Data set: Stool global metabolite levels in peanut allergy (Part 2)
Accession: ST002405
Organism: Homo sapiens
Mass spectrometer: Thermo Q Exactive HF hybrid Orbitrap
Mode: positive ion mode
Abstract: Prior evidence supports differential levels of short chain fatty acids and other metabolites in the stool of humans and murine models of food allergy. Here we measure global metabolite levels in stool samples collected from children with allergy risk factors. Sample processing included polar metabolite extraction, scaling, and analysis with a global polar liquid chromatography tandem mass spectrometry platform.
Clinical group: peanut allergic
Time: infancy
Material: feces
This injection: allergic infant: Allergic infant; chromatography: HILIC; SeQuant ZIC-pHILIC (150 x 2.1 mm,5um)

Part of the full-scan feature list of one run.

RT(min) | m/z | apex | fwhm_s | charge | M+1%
8.82 | 263.1613 | 4.1e5 | 23 | 1 | 16
8.82 | 234.0782 | 3.5e5 | 33 | - | -
8.82 | 130.0593 | 3.1e5 | 7 | - | -
8.82 | 205.0979 | 2.7e5 | 8 | - | -
8.82 | 447.2189 | 2.6e5 | 17 | 1 | 26
8.82 | 225.0857 | 1.9e5 | 27 | - | -
8.82 | 173.0926 | 1.8e5 | 10 | - | -
8.82 | 221.1143 | 1.8e5 | 19 | - | -
8.82 | 234.0963 | 1.8e5 | 18 | - | -
8.82 | 358.2721 | 1.6e5 | 17 | - | -
8.82 | 260.0546 | 1.3e5 | 31 | - | -
8.82 | 176.0925 | 1.1e5 | 27 | - | -
8.82 | 318.1178 | 1.0e5 | 12 | - | -
8.84 | 198.1966 | 6.4e5 | 16 | - | -
8.84 | 188.0922 | 4.9e5 | 18 | 1 | 9
8.84 | 263.1591 | 4.4e5 | 21 | 1 | 15
8.84 | 187.0582 | 4.1e5 | 12 | - | -
8.84 | 167.0919 | 3.4e5 | 12 | - | -
8.84 | 144.9827 | 3.3e5 | 28 | - | -
8.84 | 182.1029 | 3.1e5 | 16 | - | -
8.84 | 189.1239 | 1.9e5 | 9 | - | -
8.84 | 296.1356 | 1.9e5 | 16 | - | -
8.84 | 103.1236 | 1.8e5 | 23 | - | -
8.84 | 131.0823 | 1.8e5 | 4 | - | -
8.84 | 296.1324 | 1.7e5 | 20 | - | -
8.84 | 160.0610 | 1.4e5 | 11 | - | -
8.84 | 118.0505 | 1.2e5 | 11 | - | -
8.87 | 306.1644 | 4.5e5 | 11 | 1 | 13
8.87 | 206.0451 | 1.5e5 | 17 | - | -
8.87 | 177.1304 | 1.3e5 | 8 | - | -
8.87 | 368.1572 | 1.3e5 | 12 | - | -
8.87 | 222.1584 | 1.2e5 | 14 | - | -
8.87 | 86.0607 | 1.2e5 | 14 | - | -
8.87 | 318.1142 | 1.1e5 | 14 | - | -
8.89 | 105.0744 | 2.6e5 | 9 | - | -
8.89 | 173.0927 | 2.1e5 | 7 | - | -
8.89 | 236.1849 | 1.7e5 | 16 | - | -
8.89 | 220.1069 | 1.5e5 | 11 | - | -
8.89 | 214.0919 | 1.4e5 | 14 | - | -
8.89 | 395.1308 | 1.4e5 | 12 | - | -
8.89 | 222.0384 | 1.1e5 | 8 | - | -
8.91 | 118.0635 | 6.4e5 | 5 | - | -
8.91 | 306.1673 | 4.3e5 | 9 | 1 | 14
8.91 | 218.1032 | 3.3e5 | 8 | 1 | 19
8.91 | 262.0904 | 1.2e5 | 8 | - | -
8.91 | 225.0838 | 1.2e5 | 36 | - | -
8.94 | 203.1037 | 3.7e5 | 9 | - | -
8.94 | 174.0395 | 3.6e5 | 7 | - | -
8.94 | 135.1019 | 3.4e5 | 9 | - | -
8.94 | 352.1779 | 3.1e5 | 14 | - | -
8.94 | 294.1641 | 2.4e5 | 10 | - | -
8.94 | 294.1675 | 1.9e5 | 11 | - | -
8.94 | 290.1363 | 1.4e5 | 17 | - | -
8.94 | 247.1276 | 1.2e5 | 15 | - | -
8.96 | 130.1125 | 6.6e5 | 12 | - | -
8.96 | 118.1088 | 5.4e5 | 6 | - | -
8.96 | 280.0836 | 2.9e5 | 11 | - | -
8.96 | 280.0864 | 2.3e5 | 14 | - | -
8.96 | 166.0871 | 2.1e5 | 7 | - | -
8.96 | 290.1332 | 1.9e5 | 14 | - | -
8.96 | 323.1435 | 1.8e5 | 16 | - | -
8.96 | 247.1338 | 1.8e5 | 16 | - | -
8.96 | 130.4115 | 1.6e5 | 14 | - | -
8.96 | 192.0747 | 1.6e5 | 7 | - | -
8.96 | 341.1728 | 1.3e5 | 17 | - | -
8.96 | 96.0452 | 1.3e5 | 8 | - | -
8.96 | 281.1354 | 1.3e5 | 12 | - | -
8.96 | 118.0391 | 1.2e5 | 11 | - | -
8.96 | 84.0451 | 1.2e5 | 7 | - | -
8.96 | 227.1139 | 1.1e5 | 10 | - | -
8.98 | 129.7349 | 3.9e5 | 14 | 3 | 34
8.98 | 152.0688 | 3.7e5 | 11 | - | -
8.98 | 130.4397 | 3.0e5 | 16 | - | -
8.98 | 88.0764 | 2.6e5 | 13 | - | -
8.98 | 410.2251 | 2.6e5 | 13 | - | -
8.98 | 129.7629 | 1.9e5 | 11 | - | -
8.98 | 220.1051 | 1.7e5 | 15 | - | -
8.98 | 159.1125 | 1.6e5 | 4 | - | -
8.98 | 291.1066 | 1.6e5 | 8 | - | -
8.98 | 262.0928 | 1.4e5 | 11 | - | -
8.98 | 174.0502 | 1.2e5 | 7 | - | -
8.98 | 154.0979 | 1.2e5 | 12 | - | -
9.01 | 222.0422 | 2.7e5 | 13 | - | -
9.01 | 410.2293 | 2.4e5 | 9 | - | -
9.01 | 113.0351 | 2.0e5 | 11 | - | -
9.01 | 354.2863 | 1.6e5 | 6 | - | -
9.01 | 219.0831 | 1.4e5 | 14 | - | -
9.03 | 118.3909 | 3.6e5 | 13 | - | -
9.03 | 130.4383 | 2.9e5 | 7 | - | -
9.03 | 161.0927 | 2.5e5 | 7 | - | -
9.03 | 129.7363 | 2.3e5 | 10 | - | -
9.06 | 222.0442 | 3.1e5 | 12 | - | -
9.06 | 117.8067 | 2.6e5 | 18 | - | -
9.06 | 118.0697 | 2.4e5 | 5 | - | -
9.06 | 291.1042 | 2.1e5 | 9 | - | -
9.06 | 224.1128 | 2.0e5 | 23 | - | -
9.06 | 219.0850 | 1.5e5 | 11 | - | -
9.06 | 323.1462 | 1.5e5 | 23 | - | -
9.06 | 118.0537 | 1.4e5 | 17 | - | -
9.08 | 85.0847 | 3.8e5 | 16 | - | -
9.08 | 123.0970 | 2.4e5 | 9 | - | -
9.08 | 117.9955 | 1.2e5 | 10 | - | -
9.10 | 117.7824 | 6.0e5 | 21 | - | -
9.10 | 118.3920 | 5.1e5 | 19 | - | -
9.10 | 126.0556 | 2.9e5 | 12 | - | -
9.10 | 130.0701 | 2.6e5 | 18 | - | -
9.10 | 268.0896 | 2.6e5 | 12 | - | -
9.10 | 171.1135 | 2.5e5 | 9 | - | -
9.10 | 384.1884 | 2.1e5 | 6 | - | -
9.10 | 240.1082 | 1.7e5 | 10 | - | -
9.13 | 498.1828 | 3.5e5 | 10 | 1 | 47
9.13 | 340.1780 | 3.3e5 | 19 | - | -
9.13 | 278.0917 | 3.3e5 | 17 | - | -
9.13 | 498.1785 | 3.1e5 | 13 | 1 | 53
9.13 | 250.0739 | 1.7e5 | 8 | - | -
9.13 | 278.1238 | 1.6e5 | 10 | - | -
9.15 | 447.2143 | 4.9e5 | 27 | - | -
9.15 | 72.0704 | 3.0e5 | 16 | - | -
9.15 | 164.0741 | 2.4e5 | 9 | - | -
9.15 | 100.0764 | 1.8e5 | 71 | - | -
9.15 | 240.1104 | 1.7e5 | 9 | - | -
9.15 | 489.1816 | 1.5e5 | 7 | - | -
9.15 | 354.1395 | 1.5e5 | 10 | - | -
9.15 | 157.0614 | 1.4e5 | 15 | - | -
9.15 | 107.8716 | 1.2e5 | 8 | - | -
9.17 | 116.0482 | 7.1e5 | 8 | - | -
9.17 | 159.1134 | 3.7e5 | 19 | - | -
9.17 | 77.0920 | 2.6e5 | 15 | - | -
9.17 | 114.0665 | 2.4e5 | 11 | - | -
9.17 | 247.1305 | 2.0e5 | 32 | - | -
9.17 | 522.1882 | 2.0e5 | 9 | - | -
9.17 | 73.0786 | 1.7e5 | 6 | - | -
9.17 | 171.1495 | 1.6e5 | 18 | - | -
9.17 | 107.8691 | 1.3e5 | 8 | - | -
9.20 | 130.1139 | 6.8e5 | 6 | - | -
9.20 | 217.1559 | 6.7e5 | 15 | - | -
9.20 | 244.1283 | 5.8e5 | 17 | - | -
9.20 | 171.1134 | 3.2e5 | 7 | - | -
9.20 | 359.0891 | 3.0e5 | 14 | - | -
9.20 | 118.1321 | 2.4e5 | 9 | - | -
9.20 | 72.0708 | 2.3e5 | 12 | - | -
9.20 | 173.0922 | 2.2e5 | 6 | - | -
9.20 | 623.7773 | 1.6e5 | 21 | - | -
9.23 | 217.1538 | 6.9e5 | 12 | - | -
9.23 | 118.0400 | 3.1e5 | 15 | - | -
9.23 | 255.1068 | 1.4e5 | 14 | - | -
9.26 | 116.0918 | 7.2e5 | 21 | - | -
9.26 | 244.1306 | 7.0e5 | 11 | - | -
9.26 | 116.1181 | 3.0e5 | 9 | - | -
9.26 | 90.0558 | 2.2e5 | 11 | - | -
9.26 | 279.1866 | 2.1e5 | 13 | - | -
9.26 | 218.1139 | 2.0e5 | 22 | - | -
9.26 | 176.1284 | 2.0e5 | 19 | - | -
9.28 | 247.1130 | 4.2e5 | 17 | - | -
9.28 | 150.0588 | 3.7e5 | 14 | - | -
9.28 | 279.0171 | 3.1e5 | 11 | - | -
9.28 | 507.2372 | 2.3e5 | 8 | - | -
9.28 | 302.2067 | 2.1e5 | 8 | - | -
9.28 | 218.1130 | 1.1e5 | 14 | - | -
9.31 | 327.1571 | 2.9e5 | 11 | - | -
9.31 | 204.1423 | 2.5e5 | 22 | - | -
9.31 | 920.4392 | 2.1e5 | 9 | - | -
9.31 | 70.6933 | 2.0e5 | 21 | - | -
9.31 | 107.8742 | 1.9e5 | 12 | - | -
9.31 | 77.9392 | 1.2e5 | 12 | - | -
9.33 | 115.7759 | 6.0e5 | 22 | - | -
9.33 | 157.0977 | 3.8e5 | 13 | - | -
9.33 | 557.1928 | 3.5e5 | 11 | - | -
9.33 | 237.1470 | 2.9e5 | 9 | - | -
9.36 | 116.3674 | 6.9e5 | 21 | - | -
9.36 | 115.7982 | 6.6e5 | 21 | - | -
9.36 | 116.3449 | 4.7e5 | 19 | - | -
9.36 | 96.2268 | 1.6e5 | 13 | - | -
9.36 | 77.8928 | 1.2e5 | 24 | - | -
9.38 | 77.8358 | 1.1e5 | 30 | - | -
9.38 | 77.8246 | 1.1e5 | 27 | - | -
9.41 | 116.0452 | 3.9e5 | 11 | - | -
9.41 | 121.0815 | 3.8e5 | 21 | - | -
9.41 | 116.0964 | 3.7e5 | 12 | - | -
9.41 | 116.0533 | 3.5e5 | 18 | - | -
9.41 | 116.1033 | 3.1e5 | 24 | - | -
9.41 | 116.0400 | 3.1e5 | 16 | - | -
9.41 | 77.9401 | 2.6e5 | 11 | - | -
9.41 | 70.0765 | 1.2e5 | 22 | - | -
9.41 | 159.0599 | 1.1e5 | 20 | - | -
9.44 | 138.0529 | 5.8e5 | 10 | - | -
9.44 | 170.0919 | 3.2e5 | 17 | - | -
9.44 | 77.8585 | 1.0e5 | 27 | - | -
9.46 | 157.0977 | 3.7e5 | 16 | - | -
9.46 | 237.1488 | 2.6e5 | 10 | - | -
9.49 | 116.0879 | 4.9e5 | 18 | - | -
9.49 | 116.0387 | 3.0e5 | 16 | - | -
9.51 | 300.3381 | 6.9e5 | 16 | - | -
9.53 | 211.1044 | 5.4e5 | 14 | - | -
9.53 | 183.0841 | 4.2e5 | 12 | - | -
9.53 | 218.1014 | 3.2e5 | 16 | - | -
9.53 | 119.0788 | 2.8e5 | 4 | - | -
9.53 | 333.1650 | 2.7e5 | 7 | - | -
9.53 | 107.8800 | 1.9e5 | 16 | - | -
9.55 | 170.0931 | 7.5e5 | 13 | - | -
9.55 | 218.1033 | 3.6e5 | 17 | - | -
9.55 | 157.0978 | 3.0e5 | 17 | - | -
9.55 | 242.1576 | 2.5e5 | 15 | - | -
9.55 | 123.0444 | 2.4e5 | 13 | - | -
9.55 | 218.0474 | 2.3e5 | 15 | - | -
9.55 | 187.1084 | 2.1e5 | 13 | - | -
9.55 | 158.0928 | 2.0e5 | 10 | - | -
9.55 | 171.1127 | 2.0e5 | 13 | - | -
9.55 | 213.1231 | 1.6e5 | 10 | - | -
9.55 | 172.1338 | 1.6e5 | 10 | - | -
9.55 | 70.6969 | 1.2e5 | 16 | - | -
9.58 | 338.1623 | 2.9e5 | 22 | - | -
9.58 | 115.9820 | 1.7e5 | 10 | - | -
9.58 | 322.1865 | 1.7e5 | 5 | - | -
9.58 | 116.2431 | 1.4e5 | 27 | - | -
9.61 | 136.0763 | 5.9e5 | 14 | - | -
9.61 | 327.1569 | 3.4e5 | 16 | - | -
9.61 | 176.1291 | 1.5e5 | 11 | - | -
9.61 | 202.0819 | 1.5e5 | 4 | - | -
9.61 | 115.9970 | 1.3e5 | 13 | - | -
9.63 | 114.0920 | 4.9e5 | 7 | - | -
9.63 | 255.1348 | 4.1e5 | 12 | - | -
9.63 | 143.0820 | 3.7e5 | 12 | - | -
9.63 | 327.1595 | 3.7e5 | 12 | - | -
9.63 | 173.0922 | 3.7e5 | 9 | - | -
9.63 | 177.0878 | 3.5e5 | 15 | - | -
9.63 | 144.9826 | 3.0e5 | 4 | - | -
9.63 | 231.1693 | 2.3e5 | 13 | - | -
9.63 | 175.0582 | 1.4e5 | 4 | - | -
9.65 | 160.0973 | 6.2e5 | 18 | - | -
9.65 | 136.0760 | 4.4e5 | 19 | - | -
9.65 | 177.0865 | 2.3e5 | 11 | - | -
9.65 | 338.1655 | 2.2e5 | 17 | - | -
9.65 | 289.0860 | 1.7e5 | 10 | - | -
9.65 | 119.0495 | 1.6e5 | 12 | - | -
9.65 | 347.0929 | 1.4e5 | 4 | - | -
9.65 | 335.1223 | 1.3e5 | 7 | - | -
9.65 | 118.0635 | 1.1e5 | 10 | - | -
9.68 | 103.0331 | 4.1e5 | 12 | - | -
9.68 | 255.1327 | 2.8e5 | 17 | - | -
9.68 | 448.1924 | 2.0e5 | 13 | - | -
9.68 | 158.0932 | 1.2e5 | 6 | - | -
9.68 | 256.0827 | 1.2e5 | 7 | - | -
9.68 | 248.1117 | 1.0e5 | 13 | - | -
9.70 | 245.1870 | 5.9e5 | 11 | - | -
9.70 | 252.0888 | 3.6e5 | 12 | - | -
9.70 | 344.1534 | 2.2e5 | 15 | - | -
9.70 | 100.0764 | 2.0e5 | 11 | - | -
9.70 | 403.1693 | 1.6e5 | 15 | - | -
9.70 | 289.0839 | 1.5e5 | 15 | - | -
9.70 | 214.0919 | 1.4e5 | 14 | - | -
9.70 | 259.1280 | 1.2e5 | 6 | - | -
9.70 | 248.1135 | 1.2e5 | 10 | - | -
9.70 | 256.0802 | 1.1e5 | 12 | - | -
9.70 | 248.1309 | 1.0e5 | 10 | - | -
9.73 | 114.0920 | 6.1e5 | 15 | - | -
9.73 | 245.1849 | 6.0e5 | 14 | - | -
9.73 | 169.0360 | 4.1e5 | 9 | - | -
9.73 | 144.9828 | 3.8e5 | 15 | - | -
9.73 | 274.0907 | 3.0e5 | 15 | - | -
9.73 | 230.1570 | 2.6e5 | 13 | - | -
9.73 | 88.0764 | 2.6e5 | 14 | - | -
9.73 | 252.0913 | 2.6e5 | 12 | - | -
9.73 | 146.9806 | 1.5e5 | 10 | - | -
9.73 | 248.1243 | 1.3e5 | 14 | - | -
9.75 | 144.0660 | 5.0e5 | 11 | - | -
9.75 | 146.1494 | 4.6e5 | 6 | - | -
9.75 | 264.0545 | 1.4e5 | 8 | - | -
9.75 | 337.0631 | 1.2e5 | 7 | - | -
9.77 | 173.0925 | 6.7e5 | 14 | - | -
9.77 | 245.1122 | 5.4e5 | 12 | 1 | 15
9.77 | 174.0766 | 4.9e5 | 13 | - | -
9.77 | 274.0931 | 4.1e5 | 10 | - | -
9.77 | 168.0659 | 3.8e5 | 14 | - | -
9.77 | 334.1843 | 3.4e5 | 12 | - | -
9.77 | 288.2040 | 3.1e5 | 15 | - | -
9.77 | 126.0551 | 2.8e5 | 11 | - | -
9.77 | 301.0841 | 2.0e5 | 9 | - | -
9.77 | 96.0452 | 2.0e5 | 11 | - | -
9.77 | 87.0447 | 1.5e5 | 4 | - | -
9.77 | 228.0989 | 1.2e5 | 5 | - | -
9.77 | 139.0587 | 1.2e5 | 4 | - | -
9.77 | 128.0710 | 1.1e5 | 26 | - | -
9.77 | 140.0708 | 1.1e5 | 5 | - | -
9.77 | 339.1756 | 1.1e5 | 8 | - | -
9.77 | 323.1821 | 1.1e5 | 10 | - | -
9.79 | 245.1144 | 4.9e5 | 12 | 1 | 16
9.79 | 221.1143 | 4.3e5 | 15 | - | -
9.79 | 190.1446 | 2.8e5 | 9 | - | -
9.79 | 126.0554 | 2.6e5 | 17 | - | -
9.79 | 190.1439 | 2.6e5 | 13 | - | -
9.79 | 334.1875 | 2.4e5 | 5 | - | -
9.79 | 264.0524 | 1.7e5 | 11 | - | -
9.79 | 227.1018 | 1.7e5 | 21 | - | -
9.79 | 150.0583 | 1.6e5 | 28 | - | -
9.79 | 342.1417 | 1.4e5 | 7 | - | -
9.79 | 158.0818 | 1.1e5 | 8 | - | -
9.82 | 223.0997 | 5.8e5 | 15 | 1 | 17
9.82 | 171.1133 | 3.1e5 | 15 | - | -
9.82 | 288.2021 | 2.9e5 | 21 | - | -
9.82 | 221.1124 | 2.5e5 | 23 | - | -
9.82 | 161.0927 | 2.5e5 | 7 | - | -
9.82 | 178.1079 | 2.0e5 | 7 | - | -
9.82 | 337.6699 | 1.2e5 | 8 | - | -
9.82 | 103.1236 | 1.1e5 | 7 | - | -
9.82 | 326.1445 | 1.1e5 | 26 | - | -
9.84 | 245.0815 | 2.6e5 | 9 | - | -
9.84 | 103.0332 | 2.5e5 | 6 | - | -
9.84 | 164.0920 | 2.1e5 | 12 | - | -
9.84 | 168.0513 | 1.8e5 | 22 | - | -
9.84 | 260.1983 | 1.7e5 | 12 | - | -
9.84 | 96.0449 | 1.7e5 | 14 | - | -
9.84 | 204.0336 | 1.5e5 | 13 | - | -
9.86 | 165.0552 | 7.6e5 | 28 | - | -
9.86 | 465.1722 | 6.9e5 | 5 | 1 | 25
9.86 | 114.0921 | 5.7e5 | 10 | - | -
9.86 | 135.1020 | 3.6e5 | 15 | - | -
9.86 | 403.1726 | 2.1e5 | 18 | - | -
9.86 | 169.0978 | 1.8e5 | 15 | - | -
9.86 | 107.8717 | 1.1e5 | 19 | - | -
9.88 | 86.0971 | 2.7e5 | 31 | - | -
9.91 | 146.1363 | 6.8e5 | 21 | - | -
9.91 | 465.1681 | 6.5e5 | 14 | 1 | 26
9.91 | 146.5045 | 5.5e5 | 16 | - | -
9.91 | 189.1241 | 5.3e5 | 15 | - | -
9.91 | 674.3358 | 3.7e5 | 14 | - | -
9.91 | 260.1958 | 2.8e5 | 7 | - | -
9.91 | 143.0454 | 2.5e5 | 8 | - | -
9.91 | 152.1281 | 2.4e5 | 21 | - | -
9.91 | 347.0935 | 2.3e5 | 12 | - | -
9.93 | 203.1035 | 6.9e5 | 19 | - | -
9.93 | 246.1462 | 4.3e5 | 15 | - | -
9.93 | 231.1453 | 2.4e5 | 9 | - | -
9.93 | 190.0715 | 2.2e5 | 9 | - | -
9.93 | 77.8341 | 1.1e5 | 12 | - | -
9.96 | 300.3389 | 7.3e5 | 12 | - | -
9.96 | 246.1438 | 4.1e5 | 16 | - | -
9.96 | 163.1098 | 3.2e5 | 14 | - | -
9.96 | 145.8267 | 2.2e5 | 12 | - | -
9.96 | 96.2233 | 1.1e5 | 13 | - | -
9.96 | 77.8227 | 1.1e5 | 18 | - | -
9.98 | 176.0922 | 2.2e5 | 16 | - | -
9.98 | 146.4096 | 1.9e5 | 8 | - | -
10.01 | 146.0539 | 7.5e5 | 18 | - | -
10.01 | 190.1076 | 7.0e5 | 15 | - | -
10.01 | 203.1019 | 5.8e5 | 12 | 1 | 12
10.01 | 146.5368 | 5.7e5 | 16 | - | -
10.01 | 146.0980 | 5.2e5 | 21 | - | -
10.01 | 146.1439 | 5.2e5 | 11 | - | -
10.01 | 145.7006 | 5.1e5 | 15 | - | -
10.01 | 197.0890 | 4.7e5 | 11 | - | -
10.01 | 346.1697 | 4.6e5 | 17 | - | -
10.01 | 97.9919 | 3.5e5 | 6 | - | -
10.01 | 146.0943 | 3.4e5 | 15 | - | -
10.01 | 172.0673 | 2.7e5 | 6 | - | -
10.01 | 145.8749 | 2.6e5 | 16 | - | -
10.01 | 150.0551 | 2.5e5 | 41 | - | -
10.01 | 145.9906 | 2.2e5 | 12 | - | -
10.01 | 145.5844 | 2.1e5 | 15 | - | -
10.01 | 603.3002 | 2.0e5 | 11 | - | -
10.01 | 77.9391 | 1.3e5 | 20 | - | -
10.01 | 107.8748 | 1.2e5 | 19 | - | -
10.01 | 86.3601 | 1.2e5 | 17 | - | -
10.01 | 121.7807 | 1.2e5 | 25 | - | -
10.03 | 145.7324 | 6.6e5 | 18 | - | -
10.03 | 384.1522 | 6.4e5 | 18 | 1 | 18
10.03 | 329.1460 | 4.8e5 | 19 | - | -
10.03 | 171.1496 | 2.6e5 | 35 | - | -
10.03 | 407.1336 | 2.2e5 | 12 | - | -
10.03 | 121.7782 | 2.1e5 | 12 | - | -
10.06 | 197.0904 | 6.5e5 | 15 | - | -
10.06 | 262.1277 | 5.4e5 | 17 | - | -
10.06 | 352.1279 | 4.0e5 | 15 | - | -
10.06 | 346.1726 | 3.5e5 | 13 | - | -
10.06 | 146.0487 | 2.9e5 | 18 | - | -
10.06 | 135.0849 | 2.5e5 | 11 | - | -
10.06 | 572.2145 | 2.5e5 | 8 | - | -
10.06 | 146.1596 | 2.3e5 | 8 | - | -
10.06 | 146.0739 | 2.1e5 | 16 | - | -
10.06 | 146.1573 | 1.9e5 | 21 | - | -
10.06 | 679.2629 | 1.8e5 | 6 | - | -
10.09 | 329.1427 | 5.9e5 | 18 | - | -
10.09 | 89.0352 | 2.2e5 | 8 | - | -
10.09 | 214.0819 | 1.9e5 | 11 | - | -
10.11 | 186.0765 | 6.2e5 | 7 | - | -
10.11 | 262.1298 | 4.2e5 | 12 | - | -
10.11 | 208.0639 | 4.1e5 | 10 | - | -
10.11 | 104.0900 | 3.0e5 | 10 | - | -
10.11 | 572.2210 | 1.7e5 | 11 | - | -
10.11 | 307.0942 | 1.6e5 | 12 | - | -
10.11 | 176.1052 | 1.6e5 | 9 | - | -
10.11 | 206.1380 | 1.5e5 | 11 | - | -
10.11 | 188.0355 | 1.5e5 | 15 | - | -
10.11 | 354.2837 | 1.4e5 | 18 | - | -
10.11 | 149.0183 | 1.3e5 | 8 | - | -
10.11 | 160.1081 | 1.2e5 | 11 | - | -
10.14 | 208.0649 | 2.9e5 | 7 | - | -
10.14 | 214.0831 | 2.7e5 | 9 | - | -
10.14 | 166.0866 | 2.6e5 | 9 | - | -
10.14 | 282.1172 | 2.5e5 | 18 | - | -
